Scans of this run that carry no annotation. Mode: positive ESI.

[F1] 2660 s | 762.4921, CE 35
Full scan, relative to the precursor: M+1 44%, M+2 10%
> 621.4247 1000
> 730.2667 678
> 622.3919 311
> 589.3914 221
> 731.2607 189
> 590.4978 82
> 743.4547 45

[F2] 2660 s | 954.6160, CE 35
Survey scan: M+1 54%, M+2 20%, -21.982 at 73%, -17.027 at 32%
> 613.4484 1000
> 595.4438 417
> 935.7863 302
> 755.6019 173
> 543.7405 149
> 851.7048 143
> 877.7086 134
> 908.5847 127
> 788.8213 126
> 757.2392 114
> 907.9492 107
> 836.6207 105
> 936.5627 96
> 891.4650 96
> 461.4504 87
> 379.3008 86
> 326.9182 82
> 387.3435 80
> 577.5538 73
> 683.5447 73
> 572.4560 72
> 457.3030 67
> 917.4957 62
> 937.9968 62
> 554.4881 61
> 319.1883 61
> 617.4495 61
> 690.2090 57

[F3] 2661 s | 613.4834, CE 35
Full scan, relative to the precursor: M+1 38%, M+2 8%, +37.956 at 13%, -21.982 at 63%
> 595.3975 1000
> 521.4633 397
> 539.4389 194
> 503.3940 166
> 335.2558 115
> 543.4623 87
> 337.3442 86
> 557.4670 82
> 489.4566 78
> 577.5220 73
> 517.4267 57
> 477.4214 56
> 515.5004 54
> 475.4117 51
> 529.3718 49
> 241.2452 47
> 531.2939 41
> 571.4689 36
> 327.3861 36
> 261.2104 34
> 501.4525 33
> 395.0875 32
> 281.1509 32
> 297.2861 31
> 333.3872 31
> 429.4384 31
> 397.3768 31
> 491.4038 30

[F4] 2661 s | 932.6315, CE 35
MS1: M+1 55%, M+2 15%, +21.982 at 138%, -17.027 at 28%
> 791.6972 1000
> 868.3493 981
> 573.3788 912
> 313.3824 897
> 900.8685 636
> 591.2647 622
> 550.4707 553
> 291.2587 523
> 681.7051 511
> 849.6124 439
> 896.7169 436
> 844.6354 418
> 847.5464 373
> 536.3465 365
> 634.6103 361
> 564.5288 319
> 335.2940 291
> 635.5132 229
> 913.4968 229
> 623.2573 220
> 843.5125 211
> 765.1215 209
> 752.5021 184
> 628.2173 175
> 706.1266 172
> 639.2061 156
> 870.3433 156
> 499.6859 148

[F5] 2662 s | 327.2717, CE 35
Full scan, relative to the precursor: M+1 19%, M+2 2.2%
> 309.1680 1000
> 249.2465 92
> 213.1368 58
> 129.1329 49
> 227.1425 48
> 281.2082 33
> 291.1786 28
> 169.1977 28
> 157.1410 25
> 143.1455 25
> 155.0727 25
> 199.1492 20

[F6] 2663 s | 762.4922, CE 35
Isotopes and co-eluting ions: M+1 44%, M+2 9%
> 621.4105 1000
> 730.2074 588
> 622.4198 302
> 589.4040 232
> 731.3497 206
> 590.4916 86
> 743.5245 31

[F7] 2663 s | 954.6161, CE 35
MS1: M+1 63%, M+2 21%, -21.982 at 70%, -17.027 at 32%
> 613.4239 1000
> 936.7188 177
> 497.3690 174
> 505.3120 173
> 936.0056 119
> 503.3766 115
> 485.1390 110
> 937.8244 98
> 659.3705 98
> 595.7625 93
> 475.3668 81
> 793.3005 78
> 645.1997 73
> 863.4960 70
> 592.1390 63
> 514.7785 57
> 533.5929 52
> 774.4917 52
> 683.7961 51
> 878.4011 51
> 597.4113 51
> 739.4269 49
> 829.2877 49
> 698.2339 49
> 349.1166 49
> 729.7554 47
> 638.1300 47
> 697.2967 46

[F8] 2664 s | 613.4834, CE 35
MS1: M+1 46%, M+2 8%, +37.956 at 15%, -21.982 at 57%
> 595.4201 1000
> 521.4327 402
> 539.4357 276
> 503.3963 210
> 335.2545 113
> 337.3137 89
> 489.5373 74
> 557.4977 73
> 577.4655 68
> 529.5462 67
> 517.4938 64
> 475.4850 48
> 491.3853 47
> 515.4981 46
> 559.4863 45
> 477.3203 44
> 333.3237 42
> 543.3936 42
> 241.2404 39
> 525.4154 39
> 317.3646 38
> 369.2700 38
> 323.3606 37
> 501.4568 35
> 389.4077 33
> 457.3541 32
> 377.3563 31
> 447.4656 30

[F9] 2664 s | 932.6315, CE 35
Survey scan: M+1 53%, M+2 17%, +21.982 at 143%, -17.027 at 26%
> 573.5427 1000
> 591.5252 727
> 847.6470 512
> 619.0545 482
> 675.1754 481
> 882.6358 421
> 681.4601 419
> 813.4468 350
> 806.3414 334
> 683.7829 319
> 667.6964 286
> 405.1403 272
> 588.4658 267
> 650.2786 262
> 913.0746 248
> 739.5585 242
> 869.4179 225
> 481.4068 222
> 388.4409 222
> 599.3728 211
> 474.5505 207
> 864.5156 197
> 655.5202 196
> 322.3798 185
> 733.5710 184
> 541.2891 176
> 679.7846 175
> 858.6844 125

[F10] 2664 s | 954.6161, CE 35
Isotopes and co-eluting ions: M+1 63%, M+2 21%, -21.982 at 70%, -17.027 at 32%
> 613.4407 1000
> 614.4146 414
> 596.3414 220
> 659.5193 198
> 882.7586 193
> 503.5679 192
> 657.3863 173
> 667.3547 166
> 936.8818 161
> 934.5842 153
> 909.4805 140
> 855.1998 139
> 797.4764 136
> 475.3013 126
> 639.5554 116
> 710.5696 101
> 660.3452 95
> 700.3652 94
> 629.4009 87
> 772.2228 85
> 655.7216 82
> 658.8847 76
> 891.5717 75
> 546.4147 75
> 335.3393 70
> 495.0584 66
> 757.7899 64
> 593.4600 62

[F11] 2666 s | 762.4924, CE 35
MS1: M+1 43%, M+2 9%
> 621.3486 1000
> 730.2509 625
> 589.3688 265

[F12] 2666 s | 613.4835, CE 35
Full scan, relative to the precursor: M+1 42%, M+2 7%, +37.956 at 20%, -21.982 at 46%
> 595.3768 1000
> 521.4662 405
> 539.4100 215
> 503.4567 194
> 335.2571 117
> 337.2812 107
> 489.4773 89
> 543.4629 81
> 577.4675 74
> 517.3892 67
> 475.4558 62
> 557.5131 61
> 529.5284 58
> 333.2792 49
> 369.3275 48
> 241.2905 46
> 491.4888 46
> 323.3258 43
> 559.5007 40
> 531.4226 38
> 327.3062 35
> 461.2646 34
> 515.4813 34
> 571.5001 33
> 351.2621 32
> 383.3885 30
> 309.2446 30
> 437.5234 30

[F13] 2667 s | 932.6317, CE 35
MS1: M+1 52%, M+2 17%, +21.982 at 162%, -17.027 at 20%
> 591.4612 1000
> 681.4532 658
> 335.3479 399
> 573.4144 325
> 671.5466 324
> 604.7186 300
> 607.1262 294
> 710.6397 237
> 912.7918 205
> 768.7839 193
> 914.6286 157
> 749.5517 153
> 738.6884 151
> 891.8861 139
> 847.2320 130
> 788.7626 103
> 509.4400 103
> 761.7344 101
> 752.4240 98
> 816.4300 97
> 313.2090 93
> 555.5699 87
> 867.9296 86
> 831.6389 76
> 850.5621 70
> 517.1865 70
> 479.4804 70
> 317.1733 61

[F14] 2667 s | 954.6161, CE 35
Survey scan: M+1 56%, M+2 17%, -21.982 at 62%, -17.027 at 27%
> 613.3937 1000
> 614.6385 354
> 595.2134 263
> 874.0372 212
> 870.7410 140
> 499.3733 115
> 909.3152 98
> 461.5259 94
> 697.5475 92
> 667.6605 90
> 503.8198 78
> 937.8030 76
> 571.5164 71
> 698.6051 71
> 660.4221 67
> 511.4618 61
> 540.7688 58
> 628.3610 58
> 429.0084 52
> 699.4272 50
> 936.8051 49
> 335.0971 49
> 440.1427 48
> 676.5801 46
> 922.3102 44
> 621.0285 44
> 792.4514 42
> 451.1981 41

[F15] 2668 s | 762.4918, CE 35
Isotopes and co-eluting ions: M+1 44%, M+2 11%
> 621.3525 1000
> 730.2059 611
> 622.3682 306
> 589.3838 232
> 731.2593 205
> 590.3963 92
> 743.3828 39

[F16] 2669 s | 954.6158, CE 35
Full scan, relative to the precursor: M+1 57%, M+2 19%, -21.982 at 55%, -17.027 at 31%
> 613.4529 1000
> 935.8632 287
> 595.4871 136
> 938.0229 107
> 335.2500 104
> 511.2090 86
> 411.4013 72
> 497.7242 71
> 393.2850 66
> 709.3865 64
> 936.8912 63
> 908.6210 62
> 856.8952 59
> 662.0703 57
> 660.5662 54
> 791.7451 53
> 922.1595 53
> 333.3855 53
> 775.6741 47
> 503.2533 46
> 675.1423 46
> 904.5693 46
> 479.3608 45
> 853.4906 44
> 751.2524 43
> 443.1944 43
> 474.8176 43
> 539.4799 43

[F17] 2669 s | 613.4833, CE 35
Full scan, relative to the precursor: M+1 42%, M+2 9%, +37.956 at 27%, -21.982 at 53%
> 595.4924 1000
> 521.5469 414
> 539.4163 234
> 503.3843 210
> 337.3613 107
> 335.2397 104
> 557.3681 100
> 489.3694 80
> 529.4993 75
> 543.4129 71
> 333.3408 61
> 475.4199 59
> 577.4047 56
> 517.4371 49
> 369.3741 45
> 567.5240 43
> 559.5355 41
> 525.4692 40
> 241.2833 40
> 471.4249 39
> 515.4053 38
> 447.3870 38
> 477.3752 38
> 531.5079 37
> 261.1667 37
> 397.3766 37
> 315.1897 37
> 491.3888 37

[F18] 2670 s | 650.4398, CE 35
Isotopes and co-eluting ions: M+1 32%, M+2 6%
> 184.0622 1000
> 632.5616 43
> 575.5362 41
> 394.2310 40
> 467.3540 31
> 631.4963 30
> 593.3715 25

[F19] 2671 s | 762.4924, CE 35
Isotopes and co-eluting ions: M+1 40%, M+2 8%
> 621.3707 1000
> 730.2545 653
> 622.3731 313
> 589.3256 224
> 731.3181 184
> 590.3697 97
> 743.4690 56

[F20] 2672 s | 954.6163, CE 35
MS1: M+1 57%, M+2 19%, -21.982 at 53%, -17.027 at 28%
> 613.4451 1000
> 935.9776 397
> 698.0272 159
> 829.4368 112
> 595.5115 90
> 872.2764 89
> 659.0981 68
> 937.9983 66
> 605.1703 64
> 627.2081 63
> 866.9927 57
> 936.8863 55
> 732.7278 47
> 747.4799 44
> 628.2709 40
> 869.9106 40
> 659.7551 40
> 580.4508 40
> 902.1100 39
> 440.3043 37
> 585.4179 36
> 559.7856 35
> 825.5804 32
> 467.6511 32
> 567.4647 30
> 711.3995 30
> 935.2654 29
> 721.5306 28

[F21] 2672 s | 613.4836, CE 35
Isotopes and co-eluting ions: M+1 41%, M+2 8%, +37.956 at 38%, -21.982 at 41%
> 595.4072 1000
> 521.4172 381
> 539.4368 218
> 503.4896 193
> 335.2499 93
> 489.4114 80
> 543.4890 80
> 337.3218 74
> 557.3539 70
> 517.5169 70
> 577.4942 59
> 355.3544 57
> 559.5607 55
> 529.5048 52
> 475.3424 52
> 433.4116 44
> 341.3182 44
> 531.3871 43
> 571.4758 40
> 333.3930 40
> 241.3044 39
> 491.3136 39
> 515.4782 39
> 487.5370 38
> 383.4608 35
> 397.3043 35
> 411.2632 33
> 421.4319 32

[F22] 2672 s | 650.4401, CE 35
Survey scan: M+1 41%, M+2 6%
> 184.0662 1000
> 394.3542 44
> 632.5317 41
> 593.3207 38
> 478.5217 26
> 601.0817 26
> 575.4554 24
> 558.2723 23
> 594.7050 23
> 537.4430 22
> 631.4026 20

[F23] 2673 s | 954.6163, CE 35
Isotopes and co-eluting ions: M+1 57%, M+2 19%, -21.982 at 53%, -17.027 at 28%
> 613.5228 1000
> 614.6399 696
> 595.5646 356
> 937.5083 205
> 936.8245 165
> 529.5161 132
> 596.6294 116
> 328.9436 102
> 938.3558 94
> 451.7130 91
> 874.0491 89
> 776.3679 85
> 698.3810 82
> 919.6192 81
> 873.3141 70
> 705.4567 67
> 353.0946 67
> 855.9852 66
> 578.7264 64
> 543.5294 59
> 809.5139 59
> 707.2474 56
> 784.7542 53
> 628.1384 51
> 463.3156 47
> 791.7802 46
> 837.3460 46
> 772.9537 43

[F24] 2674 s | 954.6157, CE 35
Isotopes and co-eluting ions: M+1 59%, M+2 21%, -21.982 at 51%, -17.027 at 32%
> 613.4022 1000
> 595.5244 125
> 757.2550 69
> 335.2977 50
> 503.5008 24
> 521.4401 22
> 333.2372 21
> 337.3057 21

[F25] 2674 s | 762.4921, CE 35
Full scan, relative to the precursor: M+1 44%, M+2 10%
> 621.3992 1000
> 730.2394 657
> 589.4333 271
> 743.3994 24

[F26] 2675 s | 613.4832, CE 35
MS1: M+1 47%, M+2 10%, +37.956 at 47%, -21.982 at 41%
> 595.4399 1000
> 521.4676 405
> 539.4610 246
> 503.3641 175
> 489.4230 105
> 337.3076 86
> 543.4772 85
> 335.3299 77
> 333.3235 73
> 577.6020 72
> 557.5241 63
> 517.4191 54
> 515.4504 52
> 447.4156 46
> 475.4299 44
> 317.2421 40
> 241.1996 40
> 491.3267 39
> 339.3199 38
> 501.5025 37
> 571.4700 36
> 355.2742 36
> 505.3492 36
> 351.3826 35
> 309.3058 35
> 259.2267 35
> 477.4075 33
> 529.5472 31

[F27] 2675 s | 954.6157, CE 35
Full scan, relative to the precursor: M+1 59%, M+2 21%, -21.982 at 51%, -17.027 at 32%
> 613.3864 1000
> 614.4035 542
> 937.6499 185
> 644.6342 166
> 361.4000 154
> 569.4753 149
> 623.4387 134
> 660.3815 133
> 699.6811 130
> 916.5445 115
> 561.4645 115
> 517.5891 112
> 936.9263 104
> 627.3464 96
> 884.9798 89
> 355.1653 83
> 348.0349 79
> 691.7030 79
> 595.2451 72
> 489.4144 72
> 611.2191 70
> 665.7427 67
> 859.6343 63
> 504.5921 62
> 648.8668 62
> 851.2867 56
> 651.5648 56
> 659.4763 55

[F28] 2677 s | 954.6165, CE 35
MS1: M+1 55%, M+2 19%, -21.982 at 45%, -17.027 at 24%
> 613.4278 1000
> 935.8015 677
> 936.8730 409
> 595.4591 263
> 659.3930 258
> 697.3243 157
> 873.7047 115
> 335.2103 110
> 594.8182 107
> 572.2164 95
> 569.6582 94
> 806.2371 90
> 539.4543 88
> 885.2707 86
> 868.5316 79
> 826.4957 79
> 523.3581 77
> 607.4529 75
> 622.8025 72
> 685.4675 72
> 319.7780 64
> 791.7219 60
> 417.2704 57
> 807.4359 55
> 403.2241 53
> 653.4866 49
> 660.4659 48
> 477.4888 46

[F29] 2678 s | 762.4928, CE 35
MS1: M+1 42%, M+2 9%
> 621.3408 1000
> 730.2007 646
> 589.3425 273

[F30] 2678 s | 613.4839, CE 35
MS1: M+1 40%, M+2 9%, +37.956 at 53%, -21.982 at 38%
> 595.5776 1000
> 521.4191 415
> 539.5368 258
> 503.5333 226
> 337.2774 140
> 594.9745 118
> 489.4067 117
> 335.3364 105
> 557.5674 88
> 517.5395 74
> 543.3597 73
> 475.5368 72
> 577.6257 70
> 529.3404 65
> 333.3092 55
> 341.3530 53
> 241.2243 53
> 531.5745 52
> 501.4850 51
> 461.3301 49
> 491.2937 46
> 373.3276 44
> 505.3835 44
> 397.3151 41
> 559.5343 40
> 383.3433 40
> 361.4412 39
> 377.3791 38

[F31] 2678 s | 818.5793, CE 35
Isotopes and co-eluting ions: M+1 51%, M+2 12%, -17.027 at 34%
> 639.4222 1000
> 335.3197 521
> 359.3399 356
> 309.2485 240
> 800.3381 233
> 621.4913 217
> 783.4792 163
> 337.3844 138
> 720.1613 129
> 799.3613 125
> 534.7829 121
> 641.3808 115
> 765.4318 108
> 662.5741 99
> 695.2272 97
> 461.3211 94
> 598.2193 94
> 261.2299 91
> 689.4601 85
> 351.1611 81
> 782.6215 78
> 644.3891 78
> 801.6403 77
> 753.9785 72
> 439.0125 68
> 358.2014 66
> 579.9100 64
> 489.7580 60

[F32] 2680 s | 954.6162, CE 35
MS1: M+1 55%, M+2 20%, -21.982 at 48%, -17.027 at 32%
> 613.5101 1000
> 935.8223 140
> 922.1899 125
> 659.5591 101
> 697.1762 88
> 793.8436 83
> 595.5508 79
> 792.5843 72
> 335.2140 71
> 887.6213 65
> 936.8919 64
> 638.5930 57
> 901.1791 50
> 908.0549 47
> 730.3266 47
> 643.1040 39
> 648.3542 33
> 698.4066 31
> 688.8864 30
> 333.0869 30
> 652.8777 29
> 535.5116 29
> 475.1117 29
> 891.8694 26
> 533.4744 25
> 739.7947 24
> 473.5363 22
> 852.3129 22

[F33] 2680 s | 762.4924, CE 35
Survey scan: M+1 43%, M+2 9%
> 621.3748 1000
> 730.1927 618
> 589.4436 273
> 743.5045 36

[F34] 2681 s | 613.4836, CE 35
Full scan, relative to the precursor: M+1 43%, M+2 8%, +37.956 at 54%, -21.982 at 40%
> 595.4437 1000
> 521.5162 474
> 539.5115 270
> 503.3746 214
> 337.3781 108
> 335.2940 107
> 557.5153 94
> 517.4200 85
> 489.5084 78
> 577.4483 77
> 529.3522 75
> 333.3044 66
> 543.4550 62
> 475.3699 55
> 477.4535 52
> 415.3140 52
> 341.2817 47
> 429.3327 47
> 213.1804 45
> 327.3546 44
> 365.4091 43
> 491.3892 43
> 383.4741 43
> 369.2820 43
> 261.3098 43
> 317.3161 42
> 531.4192 42
> 555.5399 42

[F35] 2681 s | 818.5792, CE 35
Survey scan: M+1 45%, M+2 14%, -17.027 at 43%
> 639.3727 1000
> 800.3330 985
> 335.3547 550
> 783.6186 428
> 659.2682 379
> 671.7382 326
> 637.8510 320
> 415.1500 268
> 286.9426 261
> 744.1484 259
> 801.3085 252
> 656.2151 229
> 730.6895 219
> 632.5497 214
> 772.8956 214
> 798.9073 208
> 621.4792 192
> 352.3788 187
> 487.6736 178
> 260.8529 178
> 609.1270 170
> 557.1818 161
> 765.8949 160
> 361.7615 154
> 518.8441 154
> 337.3364 150
> 750.6301 142
> 320.3386 137

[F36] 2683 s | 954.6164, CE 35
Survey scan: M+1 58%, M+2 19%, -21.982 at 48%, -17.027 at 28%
> 613.3677 1000
> 935.8521 242
> 936.7309 210
> 521.7477 168
> 697.4152 166
> 781.1241 164
> 659.4574 154
> 900.1795 143
> 872.4089 134
> 907.7603 126
> 938.8333 109
> 757.5058 109
> 916.4232 104
> 595.3925 103
> 869.5052 98
> 666.9417 95
> 411.3929 92
> 797.5146 83
> 379.0560 76
> 327.1715 69
> 489.4066 69
> 377.3862 66
> 385.3040 61
> 477.3896 60
> 335.3570 56
> 656.7462 53
> 660.5305 52
> 672.7397 44

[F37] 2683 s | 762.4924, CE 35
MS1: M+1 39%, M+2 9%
> 621.3286 1000
> 730.2037 631
> 589.4971 257
> 743.2875 30
> 588.8408 26

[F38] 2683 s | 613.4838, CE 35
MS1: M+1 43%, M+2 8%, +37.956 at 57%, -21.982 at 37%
> 595.4530 1000
> 521.3489 345
> 539.5399 186
> 503.3999 135
> 335.2745 100
> 557.5439 88
> 577.5378 83
> 529.4427 78
> 543.4708 76
> 337.3187 74
> 475.3738 73
> 489.4279 63
> 369.3761 49
> 333.3884 49
> 415.4487 48
> 515.3887 47
> 525.5410 43
> 341.4015 39
> 315.3677 39
> 555.5073 36
> 491.4787 35
> 511.4116 34
> 411.3021 34
> 517.4272 33
> 355.2698 32
> 477.4182 31
> 487.4828 31
> 397.3313 31

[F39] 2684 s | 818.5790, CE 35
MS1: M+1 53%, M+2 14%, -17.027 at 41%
> 639.5678 1000
> 335.2790 599
> 621.5113 459
> 590.4984 136
> 747.5613 105
> 768.1591 102
> 672.2144 98
> 595.4910 94
> 547.5238 92
> 377.4425 78
> 321.1484 76
> 677.2375 76
> 325.3738 72
> 323.2431 71
> 469.5724 69
> 757.8303 67
> 676.3483 66
> 545.3157 65
> 561.3904 62
> 482.9200 58
> 783.2050 58
> 659.4105 53
> 359.1804 51
> 663.1021 50
> 631.7683 48
> 800.6035 44
> 799.8862 42
> 309.2072 42

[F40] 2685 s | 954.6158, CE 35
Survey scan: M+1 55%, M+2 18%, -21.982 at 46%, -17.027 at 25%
> 613.4815 1000
> 935.7761 272
> 792.0836 148
> 659.2523 125
> 936.6497 108
> 577.3823 101
> 851.3276 92
> 335.3172 90
> 759.2678 87
> 471.4741 86
> 758.1309 85
> 887.5671 81
> 331.2737 81
> 921.6752 80
> 660.4106 78
> 937.8703 75
> 773.5544 67
> 497.0669 66
> 683.4753 65
> 904.2347 56
> 875.8289 56
> 595.3530 49
> 699.4857 49
> 760.5163 48
> 557.6553 47
> 543.5838 47
> 505.3744 47
> 675.5432 46

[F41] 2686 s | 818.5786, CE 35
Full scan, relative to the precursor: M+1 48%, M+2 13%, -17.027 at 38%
> 639.4234 1000
> 800.2988 665
> 335.3789 486
> 621.5916 356
> 783.2399 309
> 771.3500 192
> 762.8943 185
> 361.3889 176
> 487.5540 174
> 677.1972 166
> 801.3738 133
> 519.5829 123
> 731.5822 122
> 516.2913 120
> 798.8394 116
> 645.6747 116
> 311.2235 113
> 337.4144 107
> 774.2236 105
> 753.7191 103
> 743.5922 97
> 593.5049 95
> 658.7303 95
> 580.3277 93
> 557.4693 91
> 656.2810 91
> 775.1120 85
> 382.7087 81

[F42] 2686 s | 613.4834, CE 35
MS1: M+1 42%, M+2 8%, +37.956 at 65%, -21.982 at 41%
> 595.3885 1000
> 521.4855 400
> 539.4100 282
> 503.5094 186
> 489.5290 90
> 335.3176 80
> 577.4987 80
> 337.4168 74
> 517.3891 72
> 529.3264 66
> 557.3228 59
> 333.2939 58
> 543.3245 50
> 515.4598 49
> 571.5245 46
> 491.3263 46
> 241.2782 45
> 355.3458 45
> 559.5087 45
> 317.3293 44
> 429.3218 41
> 531.4208 40
> 567.5202 40
> 473.4405 36
> 475.5280 34
> 315.2479 34
> 397.4131 32
> 555.5799 32

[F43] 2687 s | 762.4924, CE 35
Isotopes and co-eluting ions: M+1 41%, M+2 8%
> 621.3847 1000
> 730.3212 637
> 589.5231 240
> 743.3989 31
> 277.1710 24

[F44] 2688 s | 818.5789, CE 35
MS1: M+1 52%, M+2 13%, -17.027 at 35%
> 639.5986 1000
> 335.1893 542
> 800.3139 409
> 638.5903 203
> 621.7654 146
> 741.1132 137
> 677.5753 125
> 451.2523 111
> 547.6152 111
> 661.5356 104
> 477.1442 98
> 498.9736 97
> 703.3574 95
> 659.5208 92
> 773.1060 87
> 562.4583 83
> 616.0486 75
> 763.8609 70
> 774.7179 70
> 337.3003 66
> 650.4131 62
> 479.2405 62
> 511.4575 58
> 487.2229 57
> 493.1511 57
> 782.9893 55
> 491.0649 54
> 653.2811 52

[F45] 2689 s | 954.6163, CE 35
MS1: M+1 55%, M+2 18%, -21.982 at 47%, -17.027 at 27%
> 613.4780 1000
> 659.4110 792
> 935.9210 760
> 791.5748 267
> 595.5185 265
> 660.4550 264
> 707.9523 242
> 936.7462 227
> 807.2814 217
> 922.5533 213
> 698.2936 200
> 858.8812 179
> 612.6716 169
> 475.3582 147
> 933.3574 120
> 700.9912 120
> 337.4016 114
> 498.3638 106
> 521.0851 104
> 720.5440 99
> 851.8229 99
> 573.3276 92
> 497.4374 91
> 443.4033 90
> 411.4969 86
> 849.9286 80
> 813.6697 78
> 649.3631 78

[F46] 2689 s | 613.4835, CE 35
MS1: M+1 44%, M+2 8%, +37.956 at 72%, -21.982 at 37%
> 595.3950 1000
> 521.5853 336
> 539.4924 238
> 503.3962 177
> 337.3378 113
> 577.4959 87
> 335.2612 80
> 517.4543 79
> 333.3627 65
> 543.4029 62
> 557.4021 61
> 489.3338 61
> 475.4872 59
> 241.2538 53
> 529.3395 48
> 369.3817 47
> 317.2534 46
> 487.4035 45
> 429.3862 43
> 531.4134 43
> 571.3547 40
> 501.5167 38
> 407.4108 38
> 341.3644 37
> 383.3832 36
> 401.4611 36
> 351.3068 35
> 559.4474 35

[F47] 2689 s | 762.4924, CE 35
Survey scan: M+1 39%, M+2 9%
> 621.3737 1000
> 730.2635 633
> 589.3777 243
> 743.3860 21

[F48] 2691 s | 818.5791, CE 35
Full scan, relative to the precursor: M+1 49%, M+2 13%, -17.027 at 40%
> 639.4680 1000
> 335.3562 381
> 799.7867 345
> 800.5632 163
> 704.1044 160
> 747.4050 147
> 594.5412 111
> 783.3139 96
> 484.9326 96
> 539.1627 96
> 289.1447 91
> 611.6541 81
> 455.4229 68
> 337.1850 66
> 683.5206 65
> 565.3320 63
> 257.1002 62
> 529.9506 61
> 562.0797 60
> 468.3486 59
> 442.8452 59
> 765.4188 58
> 453.2529 57
> 501.2181 57
> 546.7343 51
> 655.6519 45
> 720.9197 44
> 426.3242 43

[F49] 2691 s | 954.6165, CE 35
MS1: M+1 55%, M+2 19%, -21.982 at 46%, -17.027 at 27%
> 613.3881 1000
> 935.8696 648
> 697.8171 174
> 659.3197 162
> 660.2076 147
> 595.4346 119
> 937.4514 116
> 657.6105 112
> 576.7357 110
> 419.1639 106
> 873.1071 92
> 671.6085 83
> 853.2806 81
> 593.1632 79
> 698.5964 75
> 851.7372 74
> 757.3615 70
> 794.5856 67
> 890.4138 62
> 936.8275 62
> 717.6974 59
> 792.5709 59
> 335.2345 54
> 679.5473 53
> 585.5083 50
> 417.8279 49
> 394.9968 47
> 676.1492 46

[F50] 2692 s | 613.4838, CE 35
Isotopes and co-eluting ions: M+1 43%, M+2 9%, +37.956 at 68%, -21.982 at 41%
> 595.4874 1000
> 521.4496 378
> 539.5327 237
> 503.3975 207
> 489.4175 110
> 577.4748 94
> 557.4528 88
> 335.3338 76
> 337.3238 71
> 515.3702 59
> 333.3433 55
> 369.3138 54
> 529.2741 50
> 501.2738 46
> 477.3729 44
> 517.3741 43
> 559.5189 43
> 313.2273 40
> 397.3873 38
> 525.3546 37
> 283.2977 37
> 361.1692 36
> 491.3497 35
> 543.3789 35
> 475.3408 35
> 411.3297 34
> 463.3674 34
> 461.2930 34

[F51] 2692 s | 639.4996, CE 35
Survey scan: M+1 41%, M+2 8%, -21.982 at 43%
> 621.5164 1000
> 547.5234 578
> 529.3268 181
> 565.5148 154
> 335.2936 127
> 287.3082 113
> 620.8493 106
> 337.2910 81
> 603.3504 77
> 555.5370 73
> 487.5064 65
> 463.2970 63
> 527.3625 60
> 569.3412 59
> 389.3683 56
> 363.1550 56
> 359.3094 54
> 515.4229 53
> 361.3096 53
> 501.5524 52
> 473.3870 52
> 285.2379 51
> 269.2818 50
> 341.3123 46
> 471.4659 46
> 367.3942 42
> 511.3981 41
> 379.2363 41

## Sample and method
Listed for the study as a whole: Physcomitrium patens, blank sample
Mass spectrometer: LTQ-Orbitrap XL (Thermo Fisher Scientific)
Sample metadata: treatment: 18O treatment; tissue: gametophore; strain: Gransden; organism: Physcomitrium patens
Dataset: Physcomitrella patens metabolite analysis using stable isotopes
